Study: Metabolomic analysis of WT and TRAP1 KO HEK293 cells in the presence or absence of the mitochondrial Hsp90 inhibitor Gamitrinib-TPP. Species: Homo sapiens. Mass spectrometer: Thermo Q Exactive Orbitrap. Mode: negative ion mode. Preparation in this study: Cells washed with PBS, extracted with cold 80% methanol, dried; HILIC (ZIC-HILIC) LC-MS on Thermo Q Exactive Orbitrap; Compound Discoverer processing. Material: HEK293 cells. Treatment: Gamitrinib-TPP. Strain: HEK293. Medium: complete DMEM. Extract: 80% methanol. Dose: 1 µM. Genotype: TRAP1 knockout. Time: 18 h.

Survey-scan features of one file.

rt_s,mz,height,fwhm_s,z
728,212.929,5.7e4,13,-
728,287.912,5.0e4,9,-
728,260.975,4.4e4,8,-
728,185.082,4.3e4,32,-
728,343.062,4.3e4,13,-
728,266.088,3.7e4,13,-
728,299.006,3.6e4,17,-
728,268.901,3.5e4,8,-
728,132.947,2.9e4,14,-
728,166.051,2.8e4,9,-
729,232.925,2.9e5,12,-
729,235.954,1.8e5,12,-
729,175.025,1.1e5,13,-
729,181.009,1.1e5,24,-
729,204.971,8.2e4,14,-
729,258.038,8.1e4,13,-
729,292.946,7.1e4,12,-
729,142.996,4.0e4,36,-
729,234.976,3.8e4,13,-
729,276.932,3.6e4,13,-
729,155.009,3.5e4,34,-
729,221.066,2.6e4,6,-
729,292.892,2.6e4,9,-
729,292.016,2.4e4,8,-
730,127.001,1.8e5,100,-
730,425.984,1.1e5,13,-
730,254.961,9.4e4,23,-
730,275.125,4.5e4,10,-
730,119.031,2.8e4,17,-
730,119.039,2.5e4,10,-
730,153.056,2.4e4,23,-
731,95.025,1.5e5,440,-
731,253.010,1.2e5,10,-
731,124.004,1.0e5,25,-
731,336.899,8.2e4,17,-
731,335.012,5.1e4,10,-
731,100.986,3.9e4,46,-
731,356.994,3.2e4,6,-
731,258.921,2.9e4,8,-
731,95.980,2.9e4,13,-
